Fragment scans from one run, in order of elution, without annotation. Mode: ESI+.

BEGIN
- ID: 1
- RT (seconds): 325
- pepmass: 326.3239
      Ion m/z    norm. int.
---------------------------
     323.7406            15
     320.7292             9
     309.2927            32
     309.2087            24
     309.1703            39
     308.2918            38
     306.2727            31
     291.2014            37
     289.2216            32
     286.2745            13
     285.2784           100
     280.2724            23
     268.2704            43
     267.0522            23
     266.2119            44
     263.1639            25
     258.0431             4
     251.0991            38
     197.1138            44
     196.8652             5
     159.0311            32
     158.1740            39
     151.1457            24
     137.1322            41
     113.0633            46
     110.0534            41
     107.0718            37
      95.0806            36
END

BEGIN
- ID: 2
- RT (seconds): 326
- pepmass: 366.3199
      Ion m/z    norm. int.
---------------------------
     364.1857            43
     351.2236            50
     350.2025            80
     335.1909            93
     324.0666            39
     323.2145            37
     321.1570            63
     321.1142            98
     313.2109            56
     313.1722            80
     307.1929            83
     307.1510           100
     305.2497            50
     298.6964            46
     290.3429            39
     265.1434            63
     262.1093            80
     261.1630            72
     253.9040            74
     245.0684            43
     235.2067            74
     193.1607            61
     193.1275            61
     189.0917            65
     152.1922            35
     129.0721            72
     106.0898            93
      97.9939            57
END

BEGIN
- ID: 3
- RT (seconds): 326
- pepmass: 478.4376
      Ion m/z    norm. int.
---------------------------
     476.2998            79
     458.7821           100
     445.2936            87
     439.2252            81
     433.1571            60
     421.1188            43
     399.2791            60
     387.1836            85
     384.9786            92
     381.1498            83
     362.2742            89
     353.1732            75
     349.1642            87
     348.2054            58
     346.9959            75
     321.1641            89
     291.2014            72
     289.1776            66
     284.2880            75
     268.2895            68
     259.1344            87
     246.8818            94
     226.1217            85
     183.1138            91
     176.0813            66
     167.0758            83
     125.0991            70
     104.1067            74
END

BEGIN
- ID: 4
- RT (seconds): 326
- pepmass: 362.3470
      Ion m/z    norm. int.
---------------------------
     347.2220            52
     345.3112            46
     345.2003            42
     344.3047           100
     344.2396            47
     343.2545            42
     342.2523            51
     333.1210            20
     327.1836            34
     325.2822            58
     325.1996            53
     324.2923            47
     309.2892            40
     295.2464            53
     279.2273            39
     265.1175            49
     250.9383            48
     227.2003            55
     219.0732            44
     203.0674            60
     202.1609            33
     179.0594            46
     178.2109            19
     178.1365            54
     176.0602            65
     171.0971            58
     123.0465            40
     105.0694            47
END

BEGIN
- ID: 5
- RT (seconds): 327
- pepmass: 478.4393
      Ion m/z    norm. int.
---------------------------
     475.2054            52
     469.2203            54
     463.2389            67
     461.3177            54
     458.3092            57
     447.3202            65
     432.1969            54
     419.2221            57
     378.1526            64
     369.3233            97
     355.6685           100
     337.1943            67
     324.2064            57
     321.1928            80
     308.1425            52
     290.1667            59
     284.1573            64
     247.1071            62
     228.1192            51
     207.0542            86
     198.9397            74
     189.0945            54
     183.0950            54
     159.0989            59
     152.1432            58
     139.0523            68
     115.1061            55
      98.9874            57
END

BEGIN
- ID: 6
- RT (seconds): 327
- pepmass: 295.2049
      Ion m/z    norm. int.
---------------------------
     293.2466            27
     293.2155            26
     293.1780            22
     293.1541            22
     279.2104            31
     278.1808            17
     271.2903            29
     264.1108            35
     261.1888            19
     260.2152            28
     257.1936            21
     249.0850            33
     248.1437            31
     239.2343            25
     235.0573            31
     201.0844            32
     199.0043            25
     194.0413            30
     187.1429            26
     161.1327            34
     160.1340           100
     155.1080            32
     151.0748            15
     135.1100            19
     127.0790            29
     123.1172            29
     110.0723            14
     105.0715            26
END

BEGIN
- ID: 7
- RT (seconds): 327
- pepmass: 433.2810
      Ion m/z    norm. int.
---------------------------
     431.2802            42
     431.2452            49
     431.2128            41
     431.1975            38
     430.3536            35
     424.9132            33
     393.1828            34
     376.6642            38
     369.6638            49
     362.2137            61
     353.1060            40
     299.2334            38
     263.1221            40
     248.2158            35
     242.0900            49
     237.1425           100
     219.2029            47
     209.1643            52
     209.0363            45
     207.1401            43
     197.1138            49
     184.1008            50
     175.1478            40
     153.0528            33
     136.1251            37
     135.0845            36
     107.0842            51
     107.0616            40
END

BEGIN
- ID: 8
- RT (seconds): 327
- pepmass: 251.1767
      Ion m/z    norm. int.
---------------------------
     249.1824            40
     249.1447           100
     249.1007            60
     235.2068            40
     234.1032            11
     230.1103            49
     224.0974            58
     216.1815            31
     211.2157            28
     210.8023            44
     201.1577            56
     194.0053            47
     188.0915            49
     185.0255            72
     175.1189            44
     149.1389            26
     145.1055            43
     134.9982            56
     133.0981            63
     131.0034            55
     118.0822            54
     114.0984            42
END

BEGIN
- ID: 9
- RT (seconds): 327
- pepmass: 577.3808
      Ion m/z    norm. int.
---------------------------
     577.3784            52
     575.3123           100
     574.3405            45
     558.3663            36
     557.3258            42
     543.3547            51
     504.2376            34
     485.1042            34
     444.2320            47
     434.1560            38
     431.2454            33
     426.2886            35
     387.3369            36
     375.2095            36
     372.2510            33
     369.2277            50
     345.1930            33
     327.0542            43
     303.1429            35
     294.1738            37
     275.0630            36
     261.2596            39
     227.1279            35
     195.0990            39
     179.0807            36
     174.0723            55
     171.1013            65
     144.1028            41
END

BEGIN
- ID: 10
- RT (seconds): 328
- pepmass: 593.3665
      Ion m/z    norm. int.
---------------------------
     591.3381           100
     583.1447            78
     575.2892            54
     532.2693            57
     504.3850            67
     479.2267            93
     425.1922            70
     421.2497            76
     414.7155            52
     411.6775            66
     407.2439            80
     407.1943            89
     375.2789            62
     366.1939            66
     352.1232            53
     351.1678            52
     344.8604            57
     307.1546            53
     293.2052            55
     278.2771            56
     275.1950            57
     266.2107            56
     265.1889            63
     260.0194            64
     157.0872            70
     149.1365            51
     137.1253            57
     111.0809            59
END

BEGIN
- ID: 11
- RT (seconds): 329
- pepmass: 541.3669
      Ion m/z    norm. int.
---------------------------
     539.7283            60
     539.3233            66
     538.4346            60
     538.2664            60
     527.3083            63
     510.4995            78
     493.1980            66
     480.4951            81
     479.2744            64
     448.9883            63
     426.6747            78
     384.2058            63
     371.2148            66
     351.2087            61
     301.2608           100
     288.9847            73
     277.1395            79
     253.1783            73
     251.0234            84
     225.1113            63
     218.2698            60
     217.1012            58
     210.0430            66
     207.0971            76
     196.1120            70
     167.1350            75
     159.8654            79
     101.0432            72
END

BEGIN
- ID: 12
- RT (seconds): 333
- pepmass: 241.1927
      Ion m/z    norm. int.
---------------------------
     239.1265            59
     239.0926            78
     232.1342           100
     223.2223            83
     223.2028            58
     222.1354            77
     222.0464            80
     221.1873            66
     221.0985            58
     205.2027            78
     193.0667            66
     189.0206            69
     187.1211            81
     187.0040            75
     182.0973            88
     178.1658            84
     178.1073            62
     163.0846            78
     160.9946            59
     155.0039            69
     148.8814            48
     127.0790            59
     123.0796            52
     115.0719            53
      78.0116            62
END

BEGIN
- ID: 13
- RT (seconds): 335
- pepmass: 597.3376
      Ion m/z    norm. int.
---------------------------
     595.3828            26
     595.3297            49
     579.3778            26
     576.3353            26
     561.2758            31
     548.3991            27
     480.6869            32
     479.2917            26
     385.3416            30
     382.3006            30
     338.2722            71
     337.2748           100
     325.0775            34
     311.1328            29
     302.3255            29
     253.8056            38
     248.1309            44
     237.0720            26
     227.1972            27
     209.0519            32
     207.0397            30
     190.1439            27
     186.1287            27
     177.1286            30
     142.9345            26
     127.0385            28
     108.0604            34
      97.8777            35
END

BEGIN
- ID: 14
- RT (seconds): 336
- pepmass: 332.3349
      Ion m/z    norm. int.
---------------------------
     330.3301            31
     330.0697            61
     329.7552            40
     314.3060           100
     305.0967            42
     297.3120            72
     297.2879            48
     296.2919            59
     294.2761            36
     293.2085            52
     286.8304            54
     284.2914            57
     278.2007            42
     271.1820            46
     267.0262            39
     249.2577            39
     246.0695            43
     227.0593            35
     223.0588            54
     219.0909            64
     183.0222            61
     173.0314            63
     165.1547            43
     163.0464            52
     137.0926            40
     134.0940            59
     113.0951            49
     108.0584            46
END

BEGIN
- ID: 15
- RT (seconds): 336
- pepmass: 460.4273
      Ion m/z    norm. int.
---------------------------
     458.7138            39
     458.2068            35
     452.7534            59
     444.2611            42
     439.2502            38
     437.1767            39
     414.1522            56
     413.2657            35
     412.1418            47
     409.1374            41
     398.3738            47
     396.1424            61
     391.1530            34
     371.1842            40
     365.6722            40
     355.1318            38
     354.3298            33
     349.1939            43
     347.1776            34
     343.1402            45
     337.1126            35
     310.3055           100
     305.1871            46
     251.1211            41
     214.1177            46
     191.1084            82
     133.9489            50
     127.1149            42
END

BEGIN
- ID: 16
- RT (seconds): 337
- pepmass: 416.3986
      Ion m/z    norm. int.
---------------------------
     414.3513           100
     414.2429            51
     414.1767            53
     378.1526            63
     375.1093            51
     374.2464            46
     366.4230            48
     361.2751            46
     355.2553            65
     348.1128            44
     345.1968            66
     337.1140            39
     322.2387            58
     315.1724            59
     310.7290            41
     300.0498            51
     297.1680            41
     282.2785            41
     281.1361            72
     277.0800            70
     273.1422            49
     264.9880            53
     255.1710            39
     219.0203            49
     192.8788            51
     134.9435            65
     119.0855            65
     102.0902            76
END

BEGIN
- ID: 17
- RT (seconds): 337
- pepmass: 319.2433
      Ion m/z    norm. int.
---------------------------
     317.3259           100
     317.2922            31
     317.1758            30
     317.1493            30
     317.1221            25
     316.3223            37
     310.1720            27
     301.8139            27
     301.1608            19
     299.3195            26
     299.2609            22
     285.2217            21
     283.2523            19
     273.2902            21
     260.1606            27
     260.0547            27
     258.2798            26
     256.1638            20
     255.2250            29
     255.1596            63
     217.0515            28
     205.1572            24
     192.0423            37
     181.0676            24
     163.1278            24
     143.8258            28
     135.0822            26
     123.0841            26
END

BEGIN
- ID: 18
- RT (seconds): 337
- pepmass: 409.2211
      Ion m/z    norm. int.
---------------------------
     407.3242            25
     407.2483           100
     407.2150            28
     392.3073            26
     390.0991            29
     380.6956            41
     377.1935            28
     375.2442            25
     374.1541            27
     372.2357            21
     371.1882            30
     350.3367            23
     341.2408            34
     341.1305            33
     324.1563            31
     289.1168            31
     283.1920            34
     261.1406            18
     258.0496            21
     249.1541            34
     205.0489            34
     191.1773            35
     177.1234            38
     159.1140            26
     148.0691            19
     112.0415            23
     110.0639            28
     109.1077            25
END

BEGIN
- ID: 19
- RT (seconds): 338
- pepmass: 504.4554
      Ion m/z    norm. int.
---------------------------
     502.8265            62
     502.2688           100
     501.3221            59
     490.3606            75
     489.3476            64
     485.3585            61
     468.2294            59
     466.3796            58
     459.3153            73
     451.3531            64
     447.2533            97
     390.2563            80
     388.2069            67
     387.2194            69
     375.2260            70
     371.0502            59
     341.1048            92
     310.3063            73
     282.3086            91
     259.1633            64
     257.0245            62
     245.9853            62
     245.1527            81
     238.1858            72
     207.0943            75
     153.0873            72
     139.9761            73
     108.0874            59
END

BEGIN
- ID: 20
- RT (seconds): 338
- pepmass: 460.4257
      Ion m/z    norm. int.
---------------------------
     458.3382            41
     451.2686            38
     445.2855            36
     429.2645            42
     425.1676            34
     419.1773            41
     415.1863            38
     414.1688           100
     413.2498            35
     397.1388            43
     396.1494            55
     378.3152            36
     378.1347            73
     375.7224            55
     373.1209            35
     360.2961            36
     313.2675            37
     280.2459            45
     265.0237            47
     261.1502            52
     261.1213            41
     259.0000            47
     251.1339            38
     240.9859            56
     218.9790            38
     205.0090            35
     142.0794            42
     114.0920            37
END

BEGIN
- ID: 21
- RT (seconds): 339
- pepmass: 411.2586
      Ion m/z    norm. int.
---------------------------
     409.3144            53
     409.2540            68
     395.2411            50
     395.1461            45
     393.3404            50
     393.1746            56
     383.2194            58
     379.1476            53
     374.9163            79
     374.2500            65
     369.1318            48
     369.0209            50
     365.6949            68
     357.2425            86
     349.8524            47
     337.1064            63
     330.1491            58
     320.1697           100
     312.0461            47
     293.1198            87
     293.0517            48
     282.2749            65
     276.1696            56
     266.1878            66
     207.9915            65
     197.0774            48
     112.0370            76
      98.0589            74
END

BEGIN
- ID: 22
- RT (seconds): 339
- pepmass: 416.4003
      Ion m/z    norm. int.
---------------------------
     414.3623            82
     414.2776            57
     399.2074            59
     397.3487            59
     394.1973            62
     391.1490            33
     389.2149            38
     378.1291            61
     373.1497            46
     359.2124            74
     354.2509            64
     347.2627            72
     339.2546            56
     338.1339            64
     337.1142            54
     315.6846            59
     313.2672            71
     310.3119            54
     275.1321            75
     263.1219            62
     261.2851            30
     243.0134            52
     234.9259            89
     226.7774            71
     222.9755            72
     144.8275           100
      91.0549            93
END

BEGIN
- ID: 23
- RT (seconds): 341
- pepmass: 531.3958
      Ion m/z    norm. int.
---------------------------
     529.3895            42
     529.3458           100
     529.2903            72
     529.2156            43
     528.3827            49
     528.3369            60
     525.6506            44
     521.2342            43
     514.3104            54
     499.8228            56
     471.1878            44
     454.6693            59
     453.2150            52
     448.1705            51
     439.7216            59
     414.1966            46
     410.8821            48
     378.9887            46
     366.3269            61
     365.2232            50
     337.8412            61
     333.1645            43
     314.2260            51
     307.1509            61
     299.3089            67
     173.0785            56
     170.0859            49
     109.1014            51
END

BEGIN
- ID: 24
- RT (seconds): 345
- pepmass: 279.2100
      Ion m/z    norm. int.
---------------------------
     263.2354            74
     263.1579            77
     235.2467            81
     221.2290            83
     171.8687            19
     149.1342            79
     139.0782            85
     113.0974           100
     105.0695            92
END

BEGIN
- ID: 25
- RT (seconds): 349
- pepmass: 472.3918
      Ion m/z    norm. int.
---------------------------
     469.3740            48
     469.2077            48
     465.3575            60
     457.2748            47
     455.3425            51
     452.2205            51
     443.2890            56
     435.3197            46
     410.2254            65
     410.1650            69
     398.6992            53
     389.1526            59
     382.1766            56
     348.1947            70
     321.6747            56
     312.1731            54
     298.2739            64
     273.1818            83
     255.1393            63
     241.9199            49
     236.1540           100
     232.1193            56
     227.1225            62
     202.1555            51
     199.0634            52
     162.1153            58
     135.0060            60
     131.0923            52
END

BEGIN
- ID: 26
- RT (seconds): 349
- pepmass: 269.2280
      Ion m/z    norm. int.
---------------------------
     267.2835            11
     267.1535           100
     264.7226             5
     261.8069             8
     251.1940             9
     236.1968            15
     235.2100            11
     213.1551             9
     211.9829            10
     211.2042            13
     135.0846            17
     135.0014            11
     130.9875            15
     125.0970            12
     116.9819             4
      99.0865            18
      95.0827            16
END

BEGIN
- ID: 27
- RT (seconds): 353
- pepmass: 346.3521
      Ion m/z    norm. int.
---------------------------
     344.3112            27
     329.3250            73
     328.3200           100
     316.1444            22
     311.3171            23
     311.2838            24
     311.1363            27
     310.3101            51
     295.1916            21
     293.2936            16
     289.1526            32
     287.0190            30
     283.2889            26
     268.2372            23
     257.2508            30
     255.2216            27
     250.1287            19
     233.9539            22
     230.1252            23
     212.0986            30
     205.0544            24
     158.0013            16
     138.1431            17
     136.0530            25
     135.0798            22
     132.0940            22
     109.1014            20
     101.0692            20
END

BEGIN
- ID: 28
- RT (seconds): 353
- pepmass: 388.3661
      Ion m/z    norm. int.
---------------------------
     386.6906            16
     386.3336            32
     373.1266            11
     372.2354            18
     342.3443            11
     342.1676            14
     342.1307            13
     338.2510            13
     331.1830            14
     331.1741            13
     318.1433            21
     284.1705            13
     279.0875            12
     271.6967            14
     270.2491            37
     270.0002            15
     269.2457           100
     268.1232            14
     266.1780            17
     259.1279            17
     256.2336            15
     249.0974            15
     234.0939            12
     188.1624            16
     181.0809            15
     149.0256            18
     121.0064            17
     109.0993            17
END

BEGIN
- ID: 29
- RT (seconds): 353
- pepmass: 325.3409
      Ion m/z    norm. int.
---------------------------
     323.3153            31
     323.2168            38
     308.3065            66
     285.2786            63
     283.3023            35
     282.2973            55
     281.2904           100
     281.1125            42
     279.1906            35
     277.7758            39
     267.1693            33
     264.2530            42
     247.2321            31
     236.9737            43
     227.0502            34
     226.2023            31
     211.1795            32
     209.1987            47
     197.1612            39
     193.1662            41
     174.1326            33
     155.1129            37
     141.1013            48
     140.1219            30
     125.1093            70
     123.1175            40
     122.0990            33
      97.0748            69
END

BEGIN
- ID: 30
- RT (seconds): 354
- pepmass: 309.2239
      Ion m/z    norm. int.
---------------------------
     307.1807            35
     307.1433            31
     295.1061            38
     292.1938            28
     291.8911            34
     291.2115            25
     286.2037            33
     280.8857            34
     275.1981            32
     270.0132             6
     265.2146            30
     263.1897            31
     257.1966            33
     249.1068             6
     247.1257            15
     245.1899            23
     242.2137            16
     236.9985            39
     232.2585            26
     222.1383            10
     211.0565            15
     195.1238            15
     194.1216            32
     193.1211           100
     155.1203            10
     153.0921            29
     140.9855            35
     136.0739            34
END

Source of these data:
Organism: Homo sapiens
Mass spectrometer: maXis
Run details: material: skin swab; method: electrospray ionization (positive), C18 reverse phase, maXis Impact; clinical group: healthy; extract: ethanol-water (1:1)
Study: 3D molecular analysis of skin surface -man -Woman. MS/MS Data
Repository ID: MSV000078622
